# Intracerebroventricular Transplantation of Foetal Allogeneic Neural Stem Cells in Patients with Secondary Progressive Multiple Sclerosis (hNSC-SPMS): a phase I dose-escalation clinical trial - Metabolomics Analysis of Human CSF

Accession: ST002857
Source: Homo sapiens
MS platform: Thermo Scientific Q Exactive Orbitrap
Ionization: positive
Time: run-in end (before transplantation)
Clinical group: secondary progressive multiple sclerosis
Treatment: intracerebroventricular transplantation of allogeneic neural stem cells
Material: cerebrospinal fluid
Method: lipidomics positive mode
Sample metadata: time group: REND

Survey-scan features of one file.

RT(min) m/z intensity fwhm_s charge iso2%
1.19 345.0669 8.6e4 7 - -
1.19 272.0477 8.3e4 6 - -
1.19 176.9847 8.0e4 7 - -
1.19 203.0762 7.9e4 9 - -
1.19 396.0693 7.8e4 5 - -
1.19 327.1468 7.4e4 6 - -
1.19 273.0271 7.2e4 5 - -
1.19 447.1644 7.1e4 6 - -
1.19 344.0876 6.6e4 9 - -
1.19 269.9774 5.6e4 9 - -
1.19 308.1161 5.3e4 10 - -
1.19 184.0454 5.2e4 87 - -
1.19 333.0847 4.7e4 7 - -
1.19 201.0628 4.3e4 73 - -
1.19 612.1643 4.2e4 26 - -
1.19 221.1174 4.2e4 9 - -
1.19 158.1175 3.6e4 60 - -
1.19 162.0664 3.3e4 30 - -
1.19 277.1757 3.1e4 60 - -
1.21 194.0297 2.7e5 5 - -
1.21 343.0889 2.7e5 9 - -
1.21 230.9980 2.7e5 7 - -
1.21 212.0807 2.6e5 6 - -
1.21 152.0235 2.6e5 5 - -
1.21 267.0342 2.5e5 5 - -
1.21 208.0312 2.4e5 7 - -
1.21 266.9977 2.3e5 6 - -
1.21 472.1024 2.2e5 5 - -
1.21 192.9795 2.2e5 6 - -
1.21 170.0341 2.0e5 5 - -
1.21 270.0675 2.0e5 6 - -
1.21 308.0252 1.8e5 6 - -
1.21 473.0991 1.8e5 5 - -
1.21 193.0501 1.7e5 5 - -
1.21 251.0029 1.6e5 7 - -
1.21 177.1258 1.6e5 7 - -
1.21 433.0624 1.5e5 6 - -
1.21 268.0884 1.3e5 7 - -
1.21 171.0314 1.3e5 5 - -
1.21 449.0498 1.3e5 6 - -
1.21 487.0781 1.2e5 5 - -
1.21 208.0396 1.2e5 6 - -
1.21 194.0473 1.1e5 5 - -
1.21 255.1075 1.1e5 10 - -
1.21 265.0185 1.1e5 5 - -
1.21 290.0580 1.0e5 7 - -
1.21 134.6398 9.5e4 6 - -
1.21 247.0116 9.0e4 7 - -
1.21 286.0087 8.8e4 5 - -
1.21 291.0378 7.6e4 9 - -
1.21 273.0447 7.6e4 7 - -
1.21 125.1003 7.4e4 5 - -
1.21 342.0712 7.1e4 39 - -
1.21 178.4756 6.5e4 6 - -
1.21 234.0067 6.3e4 6 - -
1.21 479.3194 6.0e4 30 - -
1.21 375.0768 5.3e4 14 - -
1.21 206.0445 5.0e4 5 - -
1.21 166.0543 4.1e4 68 - -
1.21 186.1488 3.0e4 46 - -
1.23 435.0545 2.7e5 6 1 19
1.23 410.1136 2.3e5 4 - -
1.23 473.0809 1.3e5 4 - -
1.23 533.1382 9.0e4 4 - -
1.23 455.2534 8.4e4 9 - -
1.23 377.2149 6.7e4 48 - -
1.23 237.0790 6.6e4 11 - -
1.23 435.1338 6.4e4 5 - -
1.23 558.1711 4.5e4 62 - -
1.23 671.2177 4.0e4 59 - -
1.23 287.0063 4.0e4 7 - -
1.23 154.0974 3.9e4 58 - -
1.23 328.0904 3.6e4 41 - -
1.23 421.0634 3.4e4 9 - -
1.25 356.2872 2.5e5 9 - -
1.25 411.2500 1.5e5 9 1 -
1.25 390.3207 1.0e5 9 - -
1.25 431.3471 9.6e4 10 - -
1.25 397.2923 9.1e4 7 - -
1.25 249.0630 5.6e4 14 - -
1.25 358.3028 3.8e4 10 - -
1.28 670.2175 4.9e4 59 - -
1.28 228.1593 4.3e4 63 - -
1.28 260.0801 2.9e4 14 - -
1.30 389.0154 6.8e4 15 - -
1.30 274.2738 4.4e4 32 - -
1.30 200.0229 3.7e4 55 - -
1.30 327.0946 3.3e4 15 - -
1.30 148.1331 2.3e4 11 - -
1.32 249.1846 5.0e4 9 - -
1.32 493.0124 3.6e4 6 - -
1.32 371.3152 2.7e4 14 - -
1.34 301.1404 5.0e4 15 - -
1.34 521.1361 4.1e4 59 - -
1.34 328.3210 4.1e4 6 - -
1.34 243.1188 3.9e4 14 - -
1.34 433.0038 3.4e4 8 - -
1.34 426.9867 3.3e4 10 - -
1.34 198.9889 2.9e4 15 - -
1.34 153.1021 2.6e4 8 - -
1.34 364.9781 2.5e4 6 - -
1.36 486.0945 1.1e5 8 - -
1.36 335.1250 4.7e4 14 - -
1.36 221.0869 4.6e4 59 - -
1.36 597.2003 4.1e4 15 - -
1.36 262.1495 3.1e4 14 - -
1.36 230.2476 3.0e4 30 - -
1.36 486.9956 3.0e4 8 - -
1.38 496.3392 7.0e4 8 - -
1.38 349.0003 5.2e4 14 - -
1.38 314.3413 4.3e4 6 - -
1.38 179.0763 3.7e4 15 - -
1.38 202.0559 3.5e4 13 - -
1.40 199.0389 4.6e4 60 - -
1.40 158.0488 4.0e4 59 - -
1.40 346.1254 3.3e4 13 - -
1.42 186.0793 2.5e5 105 - -
1.42 539.1277 1.1e5 5 - -
1.42 326.0933 1.1e5 73 - -
1.42 705.2108 3.8e4 62 - -
1.42 284.2947 3.2e4 14 - -
1.42 146.1174 2.9e4 13 - -
1.42 271.2264 2.8e4 13 - -
1.42 239.1488 2.6e4 11 - -
1.44 561.1100 2.3e5 6 1 29
1.44 205.0858 4.0e4 30 - -
1.44 503.1062 3.7e4 14 - -
1.44 467.2619 3.3e4 15 - -
1.44 305.1091 3.1e4 10 - -
1.44 418.2218 3.0e4 13 - -
1.44 163.0632 2.8e4 15 - -
1.44 527.3190 2.7e4 13 - -
1.47 447.0988 2.1e5 10 1 -
1.47 487.0924 2.0e5 9 1 22
1.47 521.1178 2.0e5 6 1 -
1.47 161.0657 1.9e5 121 - -
1.47 597.1804 1.4e5 6 - -
1.47 595.2019 1.2e5 61 1 -
1.47 577.0839 1.2e5 6 - -
1.47 465.1093 8.4e4 5 - -
1.47 503.0656 5.2e4 9 - -
1.47 461.2894 4.3e4 15 - -
1.47 269.2110 4.1e4 76 - -
1.47 225.1595 3.5e4 14 - -
1.47 241.2159 2.9e4 14 - -
1.47 139.1229 2.8e4 39 - -
1.47 146.1538 2.6e4 13 - -
1.47 474.2677 2.5e4 6 - -
1.49 618.1002 2.2e5 7 1 -
1.49 385.2431 1.5e5 5 - -
1.49 313.1433 4.7e4 28 - -
1.49 203.0876 4.0e4 42 - -
1.49 210.1201 3.2e4 14 - -
1.49 489.2246 3.2e4 5 - -
1.49 332.3308 3.1e4 14 - -
1.49 642.2091 2.9e4 10 - -
1.49 451.0577 2.8e4 9 - -
1.49 526.4306 2.8e4 5 - -
1.49 206.1750 2.7e4 15 - -
1.51 383.0469 4.8e4 34 - -
1.53 357.2997 2.3e5 15 1 -
1.53 339.2888 9.6e4 13 - -
1.53 632.1905 5.8e4 75 - -
1.55 266.0866 2.7e5 8 - -
1.55 254.0139 2.4e5 6 - -
1.55 125.1005 2.3e5 8 - -
1.55 545.1200 2.2e5 5 - -
1.55 243.0709 2.1e5 5 - -
1.55 359.0623 2.1e5 10 - -
1.55 496.1703 2.0e5 6 - -
1.55 546.1212 1.9e5 5 - -
1.55 345.1018 1.5e5 10 - -
1.55 523.0678 1.5e5 6 - -
1.55 271.0655 1.4e5 8 - -
1.55 463.4064 1.3e5 4 - -
1.55 547.1187 1.3e5 4 - -
1.55 536.2196 1.2e5 5 - -
1.55 418.1245 1.1e5 10 - -
1.55 159.0327 1.1e5 82 - -
1.55 254.1276 1.1e5 12 - -
1.55 206.0443 9.4e4 7 - -
1.55 143.0551 9.4e4 89 - -
1.55 176.0193 9.2e4 7 - -
1.55 286.0088 9.0e4 12 - -
1.55 395.2254 8.8e4 28 - -
1.55 247.0118 8.6e4 10 - -
1.55 345.0848 8.4e4 7 - -
1.55 147.0625 8.0e4 6 - -
1.55 526.3160 7.9e4 34 - -
1.55 272.0478 7.3e4 13 - -
1.55 358.0493 6.7e4 18 - -
1.55 268.0341 6.6e4 7 - -
1.55 255.1253 4.2e4 11 - -
1.57 303.0548 2.7e5 8 - -
1.57 253.0162 2.7e5 6 - -
1.57 192.9795 2.6e5 8 - -
1.57 177.1256 2.6e5 8 - -
1.57 252.1481 2.5e5 7 1 -
1.57 170.0340 2.4e5 10 - -
1.57 253.9963 2.2e5 7 - -
1.57 308.0254 2.2e5 8 - -
1.57 289.0758 2.1e5 10 - -
1.57 270.0680 2.0e5 7 - -
1.57 208.0398 1.7e5 7 - -
1.57 134.6396 1.7e5 8 - -
1.57 345.0671 1.5e5 7 - -
1.57 194.0704 1.5e5 7 - -
1.57 255.1076 1.5e5 13 - -
1.57 438.6145 1.4e5 9 - -
1.57 344.0875 1.2e5 6 - -
1.57 178.4755 1.2e5 9 - -
1.57 269.9773 1.1e5 9 - -
1.57 234.0066 1.1e5 11 - -
1.57 327.0562 1.1e5 10 - -
1.57 291.0557 1.1e5 7 - -
1.57 176.9848 9.2e4 6 - -
1.57 267.9972 9.2e4 6 - -
1.57 177.1018 9.1e4 11 - -
1.57 339.0925 8.9e4 7 - -
1.57 150.7314 7.1e4 7 - -
1.57 419.2424 6.4e4 50 - -
1.57 434.0627 5.4e4 12 - -
1.57 327.1469 5.1e4 13 - -
1.57 204.0901 4.7e4 65 - -
1.57 377.1956 4.7e4 44 - -
1.59 286.0992 2.9e5 12 - -
1.59 194.0298 2.7e5 8 - -
1.59 193.0501 2.5e5 8 - -
1.59 268.0889 1.7e5 8 - -
1.59 265.0181 1.6e5 10 - -
1.59 235.1177 1.5e5 8 - -
1.59 669.2204 1.2e5 77 - -
1.59 397.2925 1.0e5 15 - -
1.59 248.9876 1.0e5 10 - -
1.59 175.0396 8.0e4 6 - -
1.59 185.0857 7.9e4 77 - -
1.59 273.0445 7.9e4 7 - -
1.59 266.0266 7.0e4 5 - -
1.59 273.0272 7.0e4 10 - -
1.59 339.0382 5.3e4 8 - -
1.59 438.3787 4.9e4 21 - -
1.59 158.9724 4.5e4 45 - -
1.59 483.1358 4.4e4 12 - -
1.59 330.1272 4.4e4 13 - -
1.61 357.0497 2.6e5 17 - -
1.61 473.0812 1.3e5 7 - -
1.61 290.0583 9.8e4 12 - -
1.61 489.0573 9.2e4 7 - -
1.61 374.0793 9.1e4 12 - -
1.61 370.8986 8.8e4 11 - -
1.61 342.9970 6.7e4 7 - -
1.61 332.3308 5.5e4 10 - -
1.63 449.0787 2.8e5 6 - -
1.63 413.0729 2.4e5 4 - -
1.63 405.1241 1.8e5 4 - -
1.63 361.0070 1.8e5 6 - -
1.63 435.0545 1.7e5 6 - -
1.63 382.0437 1.5e5 11 - -
1.63 238.0780 1.3e5 4 - -
1.63 401.0752 1.3e5 12 - -
1.63 239.0758 1.2e5 4 - -
1.63 431.3477 1.0e5 6 - -
1.63 466.1038 1.0e5 5 - -
1.63 411.2502 9.2e4 13 - -
1.63 326.9654 8.5e4 9 - -
1.63 265.0942 7.0e4 13 - -
1.63 419.0853 6.8e4 6 - -
1.63 419.2617 6.6e4 23 - -
1.63 332.1061 4.8e4 12 - -
1.63 743.2387 4.6e4 9 - -
1.65 373.2942 2.5e5 13 - -
1.65 589.3271 1.2e5 4 - -
1.65 390.3204 1.1e5 13 - -
1.65 265.2521 8.4e4 16 - -
1.65 228.1592 3.8e4 9 - -
1.67 269.2471 4.4e4 10 - -
1.67 283.2629 4.4e4 15 - -
1.67 180.9782 4.3e4 9 - -
1.69 461.2890 3.8e4 9 - -
1.71 247.0038 1.9e5 14 - -
1.71 387.3099 1.6e5 5 - -
1.71 613.1460 1.1e5 5 1 -
1.71 342.0716 5.7e4 11 - -
1.71 344.9846 5.4e4 10 - -
1.71 241.0358 5.0e4 5 - -
1.71 186.9952 4.6e4 6 - -
1.71 313.1433 3.4e4 9 - -
1.73 635.1283 2.5e5 6 1 33
1.73 447.0996 2.0e5 10 1 19
1.73 651.1018 1.5e5 5 1 -
1.73 595.1364 1.3e5 6 1 -
1.73 542.1026 1.2e5 5 - -
1.73 704.2111 1.1e5 47 - -
1.73 505.1768 5.9e4 9 - -
1.73 507.0661 5.3e4 7 - -
1.73 468.3890 5.0e4 5 - -
1.73 158.0488 4.6e4 6 - -
1.75 172.1331 7.2e4 181 - -
1.75 341.3051 5.4e4 10 - -
1.75 389.0148 5.2e4 5 - -
1.75 670.2189 4.3e4 11 - -
1.75 361.1020 3.9e4 7 - -
1.75 255.2315 3.8e4 9 - -
1.75 596.2226 2.8e4 6 - -
1.77 561.1102 1.5e5 5 - -
1.77 496.3395 1.3e5 4 - -
1.77 303.0772 5.7e4 11 - -
1.79 413.2750 2.8e5 4 - -
1.79 521.1174 2.6e5 12 1 30
1.79 724.4076 2.0e5 5 - -
1.79 314.3413 6.8e4 9 - -
1.81 268.9967 1.7e5 9 - -
1.81 705.2111 9.1e4 9 - -
1.81 482.4037 8.8e4 20 - -
1.81 325.0216 8.7e4 11 - -
1.83 207.0266 2.1e5 13 - -
1.83 269.9774 1.4e5 7 - -
1.83 354.2843 1.1e5 60 - -
1.83 522.3554 9.8e4 7 - -
1.85 139.1228 5.2e4 15 - -
1.85 198.2043 5.1e4 15 - -
1.88 285.2418 2.6e5 7 - -
1.88 385.2427 1.8e5 7 - -
1.88 422.1337 1.8e5 9 - -
1.88 633.1518 1.3e5 9 - -
1.88 632.1525 1.3e5 9 - -
1.88 263.1336 6.3e4 41 - -
1.90 252.0347 2.9e5 12 - -
1.90 286.0994 2.8e5 12 - -
1.90 230.0005 2.7e5 12 - -
1.90 308.0255 2.5e5 10 - -
1.90 289.0759 2.2e5 7 - -
1.90 230.9980 2.1e5 11 - -
1.90 267.9978 2.0e5 10 - -
1.90 370.8972 1.7e5 10 - -
1.90 345.1014 1.6e5 7 - -
1.90 253.9964 1.5e5 7 - -
1.90 268.0889 1.5e5 11 - -
1.90 253.0165 1.4e5 15 - -
1.90 254.0139 1.4e5 10 - -
1.90 303.2528 1.4e5 9 - -
1.90 176.9848 1.3e5 6 - -
1.90 171.0313 1.1e5 6 - -
1.90 234.0066 1.1e5 7 - -
1.90 194.0472 9.0e4 6 - -
1.90 247.0115 4.7e4 11 - -
1.92 171.0137 2.6e5 7 - -
1.92 303.0548 2.5e5 7 - -
1.92 265.0888 2.5e5 12 - -
1.92 213.0783 2.3e5 7 - -
1.92 152.0235 2.3e5 9 - -
1.92 133.0133 2.2e5 10 - -
1.92 252.1482 2.1e5 7 - -
1.92 192.9795 2.0e5 10 - -
1.92 177.1253 2.0e5 7 - -
1.92 238.0781 1.9e5 10 - -
1.92 153.0031 1.9e5 7 - -
1.92 170.0340 1.7e5 7 - -
1.92 265.0191 1.7e5 7 - -
1.92 288.0792 1.5e5 17 - -
1.92 522.2041 1.5e5 7 - -
1.92 295.1751 1.5e5 6 - -
1.92 147.0624 1.5e5 15 - -
1.92 134.6394 1.5e5 9 - -
1.92 194.0298 1.4e5 7 - -
1.92 153.0207 1.4e5 7 - -
1.92 248.9877 1.3e5 16 - -
1.92 291.0558 1.2e5 9 - -
1.92 433.0839 1.2e5 12 - -
1.92 290.0579 1.2e5 9 - -
1.92 208.0398 1.2e5 15 - -
1.92 438.6155 9.8e4 6 - -
1.92 271.0655 9.8e4 13 - -
1.92 178.4756 9.2e4 7 - -
1.92 235.1177 9.2e4 7 - -
1.92 163.0603 8.8e4 10 - -
1.92 343.0131 8.2e4 13 - -
1.92 221.0841 7.3e4 6 - -
1.92 206.0442 6.9e4 5 - -
1.92 308.1158 6.8e4 27 - -
1.94 181.0710 1.5e5 6 - -
1.94 287.0063 7.0e4 6 - -
1.94 358.0492 6.3e4 6 - -
1.96 709.1467 2.6e5 6 1 -
1.96 745.2182 2.3e5 6 - -
1.96 374.0789 1.7e5 11 - -
1.96 324.9857 1.3e5 12 - -
1.96 438.3782 8.1e4 16 - -
1.96 168.1017 6.0e4 15 - -
1.98 326.9648 2.9e5 7 - -
1.98 605.1775 2.8e5 5 - -
1.98 401.0753 2.7e5 7 - -
1.98 523.0682 2.3e5 5 - -
1.98 382.0435 2.2e5 7 - -
1.98 344.9765 1.7e5 5 - -
1.98 475.1851 1.3e5 7 - -
1.98 361.0069 9.8e4 5 - -
1.98 627.1594 9.3e4 6 - -
1.98 408.1163 8.8e4 5 - -
2.00 491.1252 1.5e5 7 - -
